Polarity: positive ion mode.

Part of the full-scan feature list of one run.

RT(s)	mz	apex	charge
983	243.881	2.7e1	-
983	626.578	1.9e1	-
983	718.706	1.8e1	-
983	229.143	1.6e1	-
984	560.513	2.5e1	-
984	494.796	1.5e1	-
984	706.700	1.4e1	-
984	139.988	4.1e1	-
984	638.649	3.0e1	-
984	406.328	2.8e1	-
984	141.965	2.8e1	-
984	660.652	2.3e1	-
984	510.503	1.9e1	-
984	496.482	1.7e1	-
984	688.668	1.7e1	-
985	534.496	2.3e1	-
985	567.558	2.2e1	-
985	136.026	1.3e1	-
985	185.120	6.2e0	-
985	606.595	3.5e1	-
985	170.090	1.4e1	-
985	698.653	1.3e1	-
986	182.969	3.1e1	-
986	595.583	2.7e1	-
986	715.192	1.7e1	-
986	716.683	1.6e1	-
986	678.686	1.6e1	-
986	112.112	9.2e0	-
986	552.553	3.6e1	-
986	659.608	1.9e1	-
986	102.075	1.8e1	-
986	584.636	1.2e1	-
987	639.678	1.6e1	-
987	657.582	1.3e1	-
987	700.673	1.2e1	-
987	714.701	9.1e0	-
987	603.560	1.9e1	-
987	443.341	1.9e1	-
987	149.933	1.2e1	-
988	622.609	3.5e1	-
988	636.623	2.9e1	-
988	648.630	2.5e1	-
988	141.986	1.7e1	-
988	142.987	1.2e1	-
988	684.647	1.0e1	-
988	524.511	2.3e1	-
988	613.175	2.0e1	-
988	112.518	1.1e1	-
989	564.546	3.4e1	-
989	184.989	3.3e1	-
989	579.547	2.0e1	-
989	111.516	1.2e1	-
989	594.598	3.8e1	-
989	112.088	2.1e1	-
989	140.996	1.9e1	-
989	147.932	1.7e1	-
990	589.537	2.0e1	-
990	607.588	1.6e1	-
990	339.349	1.5e1	-
990	136.020	1.2e1	-
990	624.200	3.9e1	-
990	594.586	3.7e1	-
990	536.512	2.9e1	-
990	103.957	2.7e1	-
990	644.604	2.5e1	-
990	638.645	2.2e1	-
990	591.556	2.1e1	-
990	143.957	2.1e1	-
990	626.623	1.5e1	-
991	273.166	3.9e1	-
991	639.196	1.8e1	-
991	584.619	1.6e1	-
991	102.070	1.5e1	-
991	184.984	2.8e1	-
991	610.616	2.3e1	-
991	646.604	2.2e1	-
991	229.142	1.5e1	-
991	661.510	1.3e1	-
991	250.180	1.1e1	-
992	650.653	3.1e1	-
992	538.532	2.4e1	-
992	111.522	1.5e1	-
992	105.953	1.0e1	-
992	604.570	3.7e1	-
992	568.567	3.1e1	-
992	618.593	3.1e1	-
992	648.652	2.5e1	-
992	619.604	2.1e1	-
992	157.087	1.3e1	-
993	608.613	3.4e1	-
993	524.514	2.1e1	-
993	149.928	1.6e1	-
993	124.086	1.0e1	-
993	637.624	2.2e1	-
994	634.629	2.7e1	-
994	662.642	2.4e1	-
994	574.544	2.1e1	-
994	648.638	3.3e1	-
994	100.511	1.6e1	-
994	684.654	8.1e0	-
995	594.593	3.6e1	-
995	550.523	3.4e1	-
995	552.545	3.3e1	-
995	565.541	2.4e1	-
995	516.437	7.1e0	-
995	622.630	2.5e1	-
995	331.203	1.2e1	-
996	538.531	2.5e1	-
996	616.564	2.2e1	-
996	534.496	1.6e1	-
996	129.988	1.4e1	-
996	528.536	1.1e1	-
996	498.488	9.1e0	-
996	556.581	8.9e0	-
996	251.189	7.1e0	-
996	582.590	2.7e1	-
996	658.617	2.4e1	-
996	633.627	1.4e1	-
996	186.982	1.3e1	-
997	568.575	3.1e1	-
997	567.559	1.5e1	-
997	136.022	1.3e1	-
997	634.609	3.5e1	-
997	602.557	3.0e1	-
998	606.594	3.7e1	-
998	674.645	2.0e1	-
998	623.614	2.0e1	-
998	637.644	1.8e1	-
999	666.669	2.2e1	-
999	595.581	2.0e1	-
999	683.615	6.2e0	-
999	495.443	6.1e0	-
999	579.551	2.5e1	-
999	143.961	1.7e1	-
999	355.284	1.4e1	-
999	243.887	9.9e0	-
1000	615.548	1.6e1	-
1000	229.142	1.6e1	-
1000	586.530	1.4e1	-
1000	716.705	1.1e1	-
1000	599.515	1.0e1	-
1000	584.499	9.2e0	-
1000	436.338	3.9e1	-
1000	662.644	2.4e1	-
1000	544.474	1.1e1	-
1000	147.934	1.1e1	-
1000	699.634	9.1e0	-
1000	201.106	5.1e0	-
1001	580.575	3.9e1	-
1001	619.606	1.6e1	-
1001	676.678	1.6e1	-
1001	646.619	3.0e1	-
1001	568.579	2.6e1	-
1001	636.627	2.5e1	-
1001	690.674	1.5e1	-
1001	570.588	1.4e1	-
1001	158.966	1.2e1	-
1001	687.625	7.1e0	-
1002	644.605	2.3e1	-
1002	507.455	1.4e1	-
1002	584.620	1.4e1	-
1002	105.955	1.4e1	-
1002	547.509	1.2e1	-
1002	402.354	9.1e0	-
1002	616.569	2.8e1	-
1002	149.934	1.1e1	-
1002	526.423	7.1e0	-
1003	548.519	2.0e1	-
1003	139.987	1.5e1	-
1003	598.643	1.2e1	-
1003	625.572	9.7e0	-
1003	140.999	8.1e0	-
1003	341.262	8.1e0	-
1003	143.961	1.4e1	-
1003	250.181	1.2e1	-
1003	730.690	7.2e0	-
1004	273.167	3.4e1	-
1004	609.601	2.3e1	-
1004	569.573	1.8e1	-
1004	226.956	1.7e1	-
1004	594.594	4.0e1	-
1004	562.515	2.3e1	-
1004	508.487	1.4e1	-
1005	566.561	3.8e1	-
1005	577.550	2.1e1	-
1005	647.600	1.5e1	-
1005	184.991	1.4e1	-
1005	338.340	3.9e1	-
1005	531.393	1.9e1	-
1005	603.548	1.6e1	-
1005	129.985	1.5e1	-
1005	658.622	1.5e1	-
1005	494.457	1.4e1	-
1006	660.630	2.5e1	-
1006	595.591	2.2e1	-
1006	141.957	1.8e1	-
1006	743.666	7.1e0	-
1006	443.332	2.4e1	-
1006	141.962	1.4e1	-
1006	589.547	1.4e1	-
